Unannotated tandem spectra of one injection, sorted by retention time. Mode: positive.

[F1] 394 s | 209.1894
209.1864 <999> 191.1764 <312> 135.1150 <77> 95.0835 <72> 121.0994 <60>
139.1086 <47> 123.1142 <43> 192.1743 <34> 93.0649 <33> 109.0967 <33>
107.0820 <30> 137.1301 <28> 99.0846 <28> 97.0627 <26> 112.0928 <23>
149.1257 <23> 166.1066 <21> 149.0132 <21> 151.1630 <20> 81.0653 <19>
125.0885 <19> 113.1020 <19>

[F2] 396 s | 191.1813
191.1790 <999> 91.0606 <226> 133.1056 <222> 173.1140 <144> 108.9041 <115>
188.7975 <53>

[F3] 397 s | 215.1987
89.0533 <999> 98.1105 <756> 103.0834 <738> 131.0992 <738> 168.9771 <738>
177.1672 <719> 195.1714 <691> 101.0754 <607> 163.1277 <607> 97.1061 <588>
209.0048 <570> 113.1266 <532> 196.1734 <523> 101.0679 <504> 103.0577 <467>
181.1570 <467> 147.0925 <458> 85.0917 <439> 180.1791 <430> 81.0714 <402>
118.9724 <168>

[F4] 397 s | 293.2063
175.1491 <999> 277.2239 <677> 275.2443 <555> 257.2275 <510> 247.2275 <460>
123.1083 <411> 159.1195 <411> 123.0478 <405> 235.9262 <394> 109.1028 <388>
218.1950 <361> 167.1043 <327> 210.1546 <327> 291.1593 <305> 121.0724 <300>
291.2264 <294> 291.2610 <294> 231.2116 <283> 133.1062 <272> 171.1435 <272>
235.2019 <266> 89.8908 <239>

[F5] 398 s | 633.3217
633.3292 <999> 513.3547 <90> 513.3942 <86> 553.4088 <51> 337.1088 <46>
514.3851 <39> 309.1860 <29> 631.3896 <29> 283.1268 <26> 555.4728 <23>
239.0900 <22> 554.4149 <21> 322.2541 <19> 89.0580 <17> 189.1282 <17>
553.4584 <16> 529.3942 <15> 123.0837 <15> 185.1311 <15> 321.2657 <15>
631.4513 <15> 326.2620 <15>

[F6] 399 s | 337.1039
337.1085 <999> 335.2105 <133> 295.2148 <122> 335.2624 <89> 295.2489 <72>
133.0999 <71> 173.1214 <65> 319.2304 <63> 319.2490 <62> 288.2013 <61>
149.1265 <49> 293.2387 <42> 275.1560 <39> 155.1415 <37> 307.1847 <32>

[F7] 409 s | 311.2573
309.2374 <999> 219.2207 <962> 237.2313 <944> 109.1006 <926> 179.1127 <770>
237.0620 <752> 96.0887 <743> 295.2751 <669> 170.1106 <651> 181.1714 <651>
121.0961 <605> 295.2243 <596> 135.1250 <587> 139.1181 <578> 141.0942 <568>
180.9927 <559> 126.1344 <541> 153.0999 <541> 197.2028 <541> 276.2197 <522>
150.1455 <513> 97.1056 <495>

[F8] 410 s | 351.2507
349.2805 <999> 109.1078 <978> 202.1662 <775> 313.2775 <739> 149.1359 <702>
235.1636 <615> 169.0571 <579> 107.0909 <565> 219.1658 <557> 331.2509 <550>
203.1136 <536> 187.1632 <528> 331.2764 <528> 197.1488 <507> 99.0826 <485>
235.1958 <471> 277.0689 <463> 91.0498 <449> 175.1562 <449> 181.0749 <449>
313.2234 <442> 333.3274 <420>

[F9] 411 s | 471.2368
471.2378 <999> 391.3438 <241> 195.1220 <88> 392.3470 <72> 391.2746 <13>
142.9364 <13> 177.1155 <13> 133.0868 <12> 393.3584 <10> 89.0665 <10>
197.2261 <9> 347.2403 <8> 223.1701 <8> 119.0982 <7> 149.1362 <7>
241.2059 <7> 137.1096 <7> 469.3372 <6> 105.0766 <6> 241.2599 <6>
407.2940 <6> 387.2966 <6>

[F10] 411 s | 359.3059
359.3102 <999> 299.2774 <351> 163.0767 <233> 143.1130 <222> 175.1475 <208>
147.1192 <165> 105.0681 <161> 110.1075 <161> 157.1134 <161> 95.0890 <145>
191.1983 <145> 292.2400 <143> 149.1378 <140> 191.1339 <131> 266.2198 <129>
298.2055 <127> 233.1850 <120> 357.2462 <120> 357.3006 <118> 243.2192 <109>
109.1004 <104> 113.1002 <102>

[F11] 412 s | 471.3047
391.3416 <999> 195.1239 <283> 392.3450 <209> 177.1133 <85> 133.0896 <52>
196.1260 <43> 89.0612 <38> 393.3516 <36> 205.2057 <29> 223.2011 <27>
107.0652 <25> 81.0685 <22> 151.1025 <21> 197.2275 <21> 394.3482 <20>
329.3259 <19> 285.3038 <18> 145.0559 <16> 178.1086 <16> 152.1108 <16>
407.2770 <16> 107.0437 <15>

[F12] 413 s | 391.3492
195.1227 <999> 133.0759 <695> 197.2288 <467> 177.0990 <282> 389.2818 <266>
205.1916 <244> 151.1009 <231> 134.0886 <223> 89.0655 <212> 127.0370 <201>
389.3180 <187> 302.1310 <179> 241.2399 <174> 167.0276 <166> 113.0547 <163>
269.1468 <160> 273.1801 <160> 354.3078 <157> 177.1171 <147> 145.0903 <144>
108.0781 <141> 285.3128 <138>

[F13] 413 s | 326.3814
326.3813 <999> 307.2752 <235> 289.2586 <189> 95.0922 <121> 309.2028 <77>
186.2196 <58> 86.1125 <54> 291.2681 <54> 311.2831 <51> 193.1596 <49>
271.2522 <48> 129.0842 <46> 308.2526 <43> 141.0895 <41> 290.2727 <41>
99.0901 <39> 179.1431 <38> 209.1417 <38> 187.2066 <37> 163.1391 <36>
211.1500 <35> 308.3071 <35>

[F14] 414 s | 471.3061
391.3453 <999> 392.3551 <221> 195.1262 <162> 241.2249 <53> 133.0923 <49>
223.2123 <47> 177.1131 <38> 107.0708 <33> 121.1046 <26> 469.3306 <26>
89.0561 <25> 393.3301 <24> 242.2262 <23> 163.1472 <20> 285.2916 <20>
95.0843 <19> 393.3537 <17> 224.2100 <17> 172.1414 <16> 185.1322 <16>
285.2054 <16> 117.0914 <16>

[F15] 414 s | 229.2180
229.2200 <999> 109.1057 <103> 117.0933 <97> 227.2062 <70> 103.0807 <52>
129.0883 <50> 173.1174 <47> 95.0843 <45> 97.0599 <40> 97.0985 <40>
191.1799 <38> 186.0472 <37> 131.1220 <37> 212.0348 <31> 111.0896 <29>
212.1689 <28> 210.1145 <27> 211.2061 <26>

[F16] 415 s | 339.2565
337.1208 <999> 337.3115 <106> 305.2537 <103> 267.1225 <97> 337.2715 <95>
199.0346 <91> 227.0341 <86> 275.2039 <81> 196.0986 <76> 217.0442 <74>
169.2070 <70> 316.1481 <68> 189.1232 <67> 191.1956 <67> 321.2904 <67>
124.0552 <65> 201.9342 <63> 214.0361 <63> 317.1453 <60> 141.1291 <59>
247.1961 <57> 295.2372 <55>

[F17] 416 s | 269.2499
229.2111 <999> 219.2047 <261> 211.2000 <235> 247.2226 <218> 237.2372 <183>
237.2131 <172> 121.1151 <129> 211.2289 <129> 109.0989 <101> 205.2070 <95>
193.2046 <90> 247.2495 <90> 137.1418 <89> 111.1148 <88> 97.1021 <86>
230.2135 <85> 95.0830 <85> 123.1298 <83> 171.1327 <81> 139.1154 <71>
149.0851 <69> 230.2356 <69>

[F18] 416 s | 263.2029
263.2022 <999> 185.1213 <304> 196.1913 <295> 81.0656 <272> 182.1593 <272>
178.1498 <207> 245.0745 <184> 173.1365 <175> 244.2438 <138> 247.2116 <115>
112.0766 <97> 167.1295 <51>

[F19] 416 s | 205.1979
149.1377 <999> 135.1157 <326> 203.1275 <311> 121.1139 <306> 107.0901 <275>

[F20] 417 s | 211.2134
111.1195 <999> 97.1039 <775> 95.0873 <576> 137.1359 <415> 109.1092 <406>
123.1197 <226> 193.1589 <193> 83.0905 <180> 81.0749 <178> 193.1890 <166>
143.1574 <162> 115.1178 <135> 98.1049 <133> 127.1569 <124> 153.0812 <124>
110.1069 <100> 85.1047 <87> 193.9796 <85> 187.0073 <79> 147.1332 <68>
194.1855 <35>

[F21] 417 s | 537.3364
457.3376 <999> 457.3752 <915> 458.3462 <287> 458.3790 <200> 459.3862 <60>
459.3338 <40> 537.3323 <13> 535.3328 <13> 452.3778 <12> 367.3387 <12>
267.1573 <11> 347.1664 <11> 449.1695 <10>

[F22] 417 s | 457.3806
455.2929 <999> 455.4173 <863> 230.2130 <663> 397.2287 <648> 211.2250 <632>
188.0893 <623> 247.2162 <623> 185.1223 <575> 171.1059 <560> 455.2217 <560>
155.1743 <536> 455.3437 <536> 229.2303 <528> 95.0941 <520> 157.1155 <512>
423.3297 <464> 111.0820 <448> 425.3513 <448> 437.3487 <448> 193.1962 <440>
394.3891 <440> 437.3206 <440>

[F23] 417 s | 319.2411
319.2397 <999> 206.0576 <62> 274.0759 <61> 317.2277 <45> 228.1398 <42>
175.1614 <41> 139.1474 <40> 263.2555 <37> 317.1807 <36> 233.0826 <29>
317.1289 <25> 279.2264 <18> 210.7869 <12> 317.6813 <12> 214.7821 <12>

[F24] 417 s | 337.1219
335.2702 <999> 279.1562 <301> 318.2724 <274> 109.1091 <237> 243.1743 <237>
335.2041 <213> 223.1764 <196> 237.1879 <193> 295.2415 <193> 177.0897 <186>
239.1748 <186> 313.1607 <186> 335.3251 <183> 123.1218 <169> 263.2092 <169>
279.2186 <159> 243.2191 <156> 261.2336 <152> 97.1026 <146> 256.1746 <142>
145.0950 <139> 172.9604 <129>

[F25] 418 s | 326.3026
326.2977 <999> 308.2817 <83> 247.2339 <77> 269.2401 <62> 136.1275 <44>
310.2611 <43> 96.0840 <41> 169.1527 <40> 309.2877 <38> 308.2485 <37>
82.0642 <35> 163.9577 <33> 163.1428 <31> 245.2374 <29> 173.1105 <29>
269.1150 <29> 268.2699 <27> 91.0460 <26> 195.1636 <26> 289.2417 <26>
307.2614 <25> 281.2626 <23>

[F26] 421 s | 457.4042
211.2008 <999> 229.2113 <707> 95.0816 <163> 247.2251 <119> 212.2020 <118>
109.1014 <98> 230.2148 <86> 123.1134 <72> 103.0729 <50> 193.1882 <45>
111.1184 <45> 248.2559 <36> 455.3006 <34> 137.1453 <31> 83.0869 <29>
89.0667 <26> 441.3459 <26> 97.1042 <25> 113.1291 <24> 126.1087 <24>
99.1157 <24> 177.1864 <24>

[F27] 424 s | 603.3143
523.4309 <999> 483.3802 <358> 524.4201 <325> 327.2002 <221> 239.0930 <140>
133.0882 <131> 177.1139 <130> 327.2242 <129> 283.2637 <101> 208.0849 <97>
89.0620 <93> 285.2784 <93> 165.0948 <90> 524.3694 <81> 239.1464 <80>
243.1389 <79> 333.1612 <78> 417.2443 <78> 484.3830 <78> 141.1699 <75>
435.3770 <73> 330.3067 <72>

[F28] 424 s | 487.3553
375.1819 <999> 319.1067 <810> 263.0490 <475> 485.1099 <468> 485.1465 <407>
431.2290 <396> 376.1700 <294> 164.1511 <290> 240.2462 <279> 468.3878 <271>
255.2387 <260> 485.3022 <260> 405.3507 <256> 485.3599 <241> 227.1797 <237>
95.0859 <222> 337.1061 <222> 485.2649 <219> 432.2597 <215> 313.1951 <207>
175.0780 <204> 189.1030 <200>

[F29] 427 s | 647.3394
647.3433 <999> 567.4578 <242> 645.3826 <212> 348.2696 <183> 645.4466 <172>
93.0700 <163> 405.3170 <161> 203.1794 <153> 335.2544 <148> 347.2439 <148>
161.0932 <142> 333.2394 <142> 337.0907 <140> 479.4019 <139> 173.1181 <137>
421.2870 <132> 275.0678 <121> 336.3124 <118> 229.1831 <113> 208.1398 <105>
334.2480 <104> 221.1316 <102>

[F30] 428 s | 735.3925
735.3879 <999> 615.4391 <131> 733.4495 <90> 655.4932 <86> 339.2968 <62>
656.4854 <49> 347.2503 <43> 281.2434 <43> 337.1176 <36> 655.4494 <33>
634.4606 <31> 397.1762 <30> 241.1679 <29> 411.2980 <29> 349.2695 <29>
419.2481 <29> 732.4667 <29> 733.5551 <28> 177.1258 <28> 635.4371 <27>
233.1230 <26> 309.1186 <26>

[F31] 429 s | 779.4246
779.4163 <999> 441.2240 <95> 659.4662 <94> 693.9860 <65> 777.4805 <50>
699.5241 <47> 389.2296 <38> 777.4146 <37> 678.4717 <34> 660.4542 <30>
615.4398 <26> 659.4175 <23> 677.4797 <22> 695.0082 <20> 383.3222 <18>
589.3534 <18> 391.2608 <17> 660.4136 <17> 339.2689 <16> 163.0746 <16>
334.1783 <15> 777.5391 <15>

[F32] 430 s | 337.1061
335.2691 <999> 321.2473 <228> 277.1928 <158> 155.1096 <116> 303.3094 <112>
215.1625 <111> 317.2486 <111> 311.1952 <107> 312.1982 <106> 207.0697 <104>
135.1167 <89> 320.1653 <89> 319.2622 <87> 155.1475 <84> 279.2283 <82>
283.1473 <81> 273.2538 <72> 176.1514 <70> 335.1723 <67> 293.1846 <65>
273.2237 <62> 263.1599 <54>

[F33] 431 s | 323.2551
323.2542 <999> 321.2384 <385> 277.2171 <86> 95.0516 <21> 149.1385 <21>
172.1195 <20> 251.1608 <19> 177.1703 <17> 321.2816 <16> 133.1001 <16>
163.0987 <16> 242.2106 <16> 151.1071 <15> 163.1547 <15> 180.1444 <15>
187.1464 <15> 190.1234 <14> 247.2552 <14> 95.0798 <13> 109.0649 <13>
159.1210 <13> 160.1112 <13>

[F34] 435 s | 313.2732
313.2703 <999> 279.2254 <870> 280.2331 <408> 249.2093 <351> 311.2523 <281>
135.1121 <256> 133.1032 <243> 110.1060 <222> 294.1864 <222> 255.1211 <219>
297.2362 <214> 263.2229 <206> 109.1117 <204> 107.0911 <191> 231.2061 <191>
295.2594 <186> 293.2519 <175> 297.2870 <175> 293.2857 <173> 83.0825 <170>
182.1656 <170> 311.1157 <170>

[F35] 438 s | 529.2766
529.2784 <999> 485.2448 <103> 449.3824 <75> 450.3884 <53> 463.2735 <46>
527.3552 <38> 487.2621 <36> 239.1541 <33> 273.1376 <33> 321.1771 <31>
526.3462 <31> 95.0880 <29> 274.2013 <29> 399.2759 <29> 486.2456 <28>
225.1209 <28> 233.1102 <28> 242.2846 <28> 221.1864 <26> 243.1622 <26>
176.1186 <24> 122.0863 <24>

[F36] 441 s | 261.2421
245.2255 <999> 243.2227 <890> 243.2491 <616> 109.1060 <479> 165.0900 <472>
189.1612 <438> 133.1042 <417> 99.0788 <397> 175.0807 <383> 225.0229 <315>
173.1491 <308> 244.2361 <274> 161.1452 <226> 223.8522 <178> 175.1530 <157>
243.1717 <116> 242.0121 <110>

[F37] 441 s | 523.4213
523.4276 <999> 133.0891 <699> 263.2401 <574> 327.2053 <390> 89.0612 <309>
383.3153 <290> 285.2785 <280> 97.1038 <239> 245.2251 <237> 177.1157 <220>
463.2670 <198> 221.1400 <171> 485.2459 <152> 283.1721 <130> 281.2476 <122>
521.3624 <116> 111.1191 <112> 384.3203 <106> 329.3087 <101> 83.0875 <99>
165.1316 <97> 197.1552 <95>

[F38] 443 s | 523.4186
177.1124 <999> 523.4142 <814> 133.0824 <751> 327.2033 <591> 383.3056 <455>
521.3495 <386> 283.2654 <312> 443.3031 <309> 328.2124 <281> 283.1797 <273>
221.1361 <226> 440.1330 <215> 111.1227 <212> 239.1374 <210> 255.2226 <201>
211.1057 <199> 427.3553 <199> 95.0882 <190> 223.1433 <185> 463.2578 <185>
413.2248 <182> 264.2370 <174>

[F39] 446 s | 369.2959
367.2730 <999> 367.3347 <200> 353.3032 <98> 324.3140 <94> 251.1289 <90>
367.2253 <88> 237.2306 <84> 197.0648 <83> 351.2703 <82> 223.1458 <79>
332.2659 <77> 137.1303 <76> 181.1713 <73> 199.1413 <73> 173.1189 <71>
219.2022 <70> 325.3104 <69> 367.3722 <68> 202.0191 <67> 163.1324 <64>
95.0817 <63> 367.1660 <63>

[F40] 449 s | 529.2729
529.2775 <999> 449.3831 <459> 450.3907 <138> 239.1540 <64> 133.0883 <62>
177.1135 <29> 451.3895 <26> 89.0599 <24> 299.3004 <23> 527.3771 <19>
409.3328 <17> 221.1380 <15> 161.0171 <12> 195.1253 <10> 361.2589 <10>
195.1449 <10> 85.1001 <10> 233.0951 <10> 526.3437 <9> 255.2713 <9>
383.2732 <9> 83.0875 <8>

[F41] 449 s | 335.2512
335.2560 <999> 333.2351 <20> 259.2567 <17> 305.2509 <15> 133.1095 <13>
163.1457 <13> 151.1061 <12> 255.2055 <11> 187.1227 <11> 318.3087 <11>
237.1951 <10> 295.1219 <10> 164.0642 <9> 273.2162 <9> 333.2033 <9>
333.2798 <9> 252.8758 <8> 275.1387 <7> 287.2256 <7>

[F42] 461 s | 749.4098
749.4091 <999> 746.5090 <107> 629.4609 <49> 745.5081 <44> 747.5052 <41>
669.5170 <39> 630.4671 <24> 670.5190 <15> 648.4836 <12> 177.1173 <12>
309.1246 <10> 127.1160 <8> 449.3216 <7> 405.2942 <7> 411.3665 <7>
494.3286 <7> 197.0731 <7> 190.0992 <6> 131.0686 <6> 455.2782 <6>
585.4238 <6> 647.4603 <6>

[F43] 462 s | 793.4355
793.4328 <999> 673.4876 <115> 790.5280 <56> 791.5147 <45> 674.4897 <32>
309.1314 <30> 791.4678 <29> 692.4974 <28> 203.1449 <26> 184.0707 <24>
187.1480 <23> 235.1295 <22> 693.4974 <21> 675.4833 <19> 533.3472 <18>
283.1151 <17> 479.3686 <17> 157.0943 <15> 339.2584 <15> 689.4667 <15>
451.3414 <15> 773.5033 <15>

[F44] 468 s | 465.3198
465.3188 <999> 407.3276 <476> 313.2686 <116> 408.3336 <95> 463.3427 <73>
153.0553 <35> 243.2269 <32> 301.0583 <32> 209.0788 <31> 297.0866 <30>
423.3449 <30> 209.1182 <28> 293.0431 <27> 175.1491 <26> 83.0219 <25>
277.1467 <25> 85.0318 <24> 99.0450 <23> 235.1227 <23> 243.1701 <22>
463.2563 <22> 427.3413 <22>

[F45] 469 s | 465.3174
465.3198 <999> 407.3300 <230> 408.3222 <55> 463.3053 <48> 181.0841 <46>
98.9901 <44> 217.1326 <41> 403.1991 <41> 95.0836 <40> 100.0775 <37>
251.1956 <36> 279.1561 <35> 327.1457 <35> 153.0496 <34> 404.2749 <33>
313.2661 <32> 409.3356 <32> 279.1264 <31> 277.2810 <31> 285.1477 <31>
387.2680 <30> 155.1012 <30>

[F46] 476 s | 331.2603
331.2555 <999> 329.1584 <248> 175.1523 <235> 275.2806 <167> 149.0605 <165>
137.0953 <127> 255.1233 <125> 212.1071 <116> 239.0982 <110> 165.1069 <108>
102.0924 <106> 299.2709 <104> 266.2541 <93> 247.2455 <89> 312.2997 <89>
123.1153 <83> 149.1319 <78> 329.2451 <72> 209.1935 <59> 177.9527 <23>

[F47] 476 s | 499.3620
499.3586 <999> 497.3469 <240> 381.2742 <121> 439.3237 <91> 465.3423 <82>
280.2618 <65> 480.4305 <63> 455.3520 <51> 121.0973 <47> 255.2321 <47>
467.3744 <46> 229.1454 <45> 237.2207 <40> 462.3565 <40> 135.1188 <39>
311.2982 <39> 269.2124 <38> 311.2586 <38> 153.1328 <38> 266.2422 <37>
486.0326 <37> 288.2059 <36>

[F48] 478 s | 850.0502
807.9982 <999> 850.0483 <584> 809.0107 <278> 441.2574 <169> 675.9913 <115>
245.9407 <100> 234.9717 <94> 561.4647 <92> 337.1046 <91> 248.9187 <88>
451.9686 <84> 455.9527 <84> 461.0131 <84> 655.9735 <84> 429.2633 <80>
496.9608 <80> 451.3414 <79> 225.1620 <78> 269.1452 <73> 847.5865 <73>
207.1417 <71> 259.1327 <70>

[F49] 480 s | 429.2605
429.2628 <999> 413.3377 <211> 217.1924 <194> 427.3059 <165> 225.2350 <150>
157.1099 <142> 427.3718 <142> 324.3268 <135> 109.0998 <123> 177.1649 <108>
427.3365 <100> 187.1385 <89> 311.3051 <88> 252.2284 <81> 386.2307 <81>
174.0907 <79> 239.1819 <74> 385.2072 <74> 299.2732 <71> 389.1698 <71>
427.1797 <69> 414.3410 <54>

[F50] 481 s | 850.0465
808.0051 <999> 850.0510 <514> 847.5410 <168> 675.9801 <127> 563.9645 <117>
809.0103 <103> 451.9599 <86> 792.5573 <80> 520.3583 <74> 227.9229 <71>
791.5463 <70> 223.0593 <68> 437.1993 <64> 848.5365 <62> 734.4752 <58>
441.2015 <57> 423.1984 <54> 439.3010 <53> 175.1156 <53> 539.3540 <53>
237.1483 <52> 243.9385 <52>

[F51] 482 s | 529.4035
529.3996 <999> 527.3528 <541> 145.0855 <334> 99.0425 <282> 527.3938 <269>
338.1482 <234> 140.0737 <224> 251.0812 <224> 118.0895 <220> 527.2385 <220>
223.1305 <203> 285.2364 <193> 398.3506 <193> 233.1690 <190> 509.3591 <186>
210.1406 <183> 271.1494 <183> 453.2033 <183> 193.1143 <179> 189.1534 <169>
198.1240 <158> 416.2575 <158>

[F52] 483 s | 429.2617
429.2598 <999> 89.0613 <181> 133.0823 <135> 337.1709 <104> 395.3459 <101>
410.4318 <99> 427.3877 <81> 311.2869 <74> 267.2597 <68> 173.0979 <66>
189.1591 <64> 324.3224 <58> 327.3258 <58> 427.3049 <54> 405.3355 <41>
326.2699 <30> 323.8233 <25> 171.0991 <21>

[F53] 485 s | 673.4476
673.4506 <999> 615.4406 <73> 616.4462 <49> 407.1848 <48> 363.1661 <23>
313.2946 <22> 363.2840 <22> 671.4149 <20> 109.0651 <19> 617.4398 <18>
671.4604 <18> 211.1271 <17> 309.2056 <16> 349.1909 <15> 455.3744 <15>
183.1020 <14> 247.2026 <14> 619.4072 <14> 285.1879 <13> 415.1963 <13>
239.1282 <13> 252.1817 <13>

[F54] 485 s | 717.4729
717.4773 <999> 376.2867 <101> 321.1316 <90> 653.3587 <74> 121.0991 <65>
110.0693 <60> 699.5232 <57> 323.1910 <54> 265.1166 <53> 268.1236 <53>
115.0763 <53> 247.0595 <50> 585.5069 <50> 145.1013 <49> 271.1079 <49>
463.2556 <48> 715.5412 <48> 273.1858 <47> 380.1793 <47> 401.2470 <47>
473.3065 <47> 419.3133 <46>

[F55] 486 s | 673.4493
673.4567 <999> 671.4620 <420> 407.1950 <400> 173.1320 <234> 330.3029 <205>
219.1389 <203> 347.2308 <203> 413.1874 <191> 88.0502 <188> 179.1097 <185>
242.0413 <183> 379.1991 <183> 347.1706 <171> 131.0733 <157> 395.3766 <157>
479.3591 <157> 329.1841 <151> 353.2975 <151> 417.3576 <151> 360.2273 <148>
311.1684 <146> 273.1449 <143>

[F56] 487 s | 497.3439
497.3440 <999> 495.3469 <107> 495.3745 <102> 96.0789 <63> 495.2477 <60>
220.1013 <57> 127.1132 <55> 235.1902 <52> 99.0413 <52> 123.0835 <48>
211.2060 <48> 134.9842 <45> 195.0927 <44> 363.1583 <41> 494.3535 <41>
107.0847 <37> 280.2606 <37> 101.0682 <37> 181.0903 <37> 237.1026 <36>
224.0972 <34> 209.1171 <33>

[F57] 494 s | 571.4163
571.4108 <999> 569.4393 <127> 293.1371 <114> 300.2943 <86> 207.2150 <79>
363.2789 <72> 163.0687 <70> 569.2919 <65> 312.3011 <64> 264.2413 <62>
204.1305 <59> 341.9318 <59> 209.1095 <58> 481.2853 <57> 283.2915 <56>
397.3662 <56> 429.7943 <49> 179.0326 <44> 141.0977 <43> 263.2415 <42>
568.5367 <39> 243.1293 <38>

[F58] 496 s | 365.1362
365.1402 <999> 363.2846 <95> 109.1056 <86> 111.0413 <72> 320.1971 <69>
363.3303 <56> 115.0715 <54> 299.8760 <45> 149.0184 <43> 363.2408 <43>
363.1730 <42> 307.2659 <39> 349.3199 <34>

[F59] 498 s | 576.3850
576.3854 <999> 557.3943 <621> 177.1148 <559> 97.1007 <542> 121.1016 <491>
573.8995 <474> 573.3661 <457> 391.3220 <440> 486.4376 <440> 159.1182 <418>
335.1839 <418> 291.2333 <406> 311.0978 <395> 90.0602 <390> 154.0782 <384>
228.1967 <372> 441.3078 <372> 337.3192 <361> 337.1104 <356> 559.5223 <333>
177.0812 <322> 286.2663 <322>

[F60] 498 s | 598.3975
196.1024 <999> 267.2421 <795> 133.0896 <785> 277.1310 <724> 439.3037 <713>
163.1151 <683> 195.1185 <683> 377.3206 <622> 349.2789 <602> 277.1768 <581>
297.1510 <581> 99.0406 <571> 87.0419 <540> 355.0809 <530> 169.1184 <520>
383.2858 <489> 469.3317 <459> 182.0861 <418> 325.0777 <418> 596.4853 <418>
312.3192 <408> 210.1226 <397>

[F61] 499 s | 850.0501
807.9955 <999> 850.0505 <310> 809.0192 <176> 847.5815 <139> 675.9819 <111>
543.9726 <97> 563.9672 <88> 245.9357 <57> 261.1538 <56> 157.9973 <54>
452.9355 <50> 271.9403 <49> 337.9532 <49> 203.1297 <46> 237.1459 <46>
167.9430 <45> 281.1575 <44> 533.3904 <43> 835.5511 <43> 244.1483 <42>
583.9691 <42> 818.5474 <42>

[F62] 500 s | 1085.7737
1083.6909 <999> 259.1232 <846> 179.1217 <791> 361.2548 <749> 111.0409 <722>
265.1567 <722> 297.1729 <694> 514.4476 <694> 1025.7498 <694> 177.0924 <666>
629.3898 <666> 470.1834 <624> 255.1107 <610> 483.3781 <597> 1055.6285 <555>
1081.6891 <555> 425.3059 <527> 1071.7018 <513> 317.1454 <500> 705.5186 <486>
958.6676 <486> 1081.7811 <486>

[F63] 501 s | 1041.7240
1041.7163 <999> 1039.6509 <109> 155.1757 <101> 461.3627 <98> 124.0422 <91>
1039.6837 <84> 757.5306 <83> 437.2510 <79> 233.1109 <75> 283.1786 <75>
304.1614 <71> 549.4064 <67> 590.3303 <65> 683.3778 <64> 453.3137 <61>
519.3602 <61> 465.3159 <60> 603.3309 <60> 685.4615 <58> 467.3429 <57>
608.4023 <56> 243.1519 <53>

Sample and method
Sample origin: Homo sapiens
Acquired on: maXis
Preparation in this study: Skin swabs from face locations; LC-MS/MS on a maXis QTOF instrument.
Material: facial skin swab
Time: day 1, 8 hours after first use
Treatment: Colgate facial cleanser
Dataset: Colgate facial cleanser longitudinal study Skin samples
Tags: Facial cleanser, skin, temporal
MassIVE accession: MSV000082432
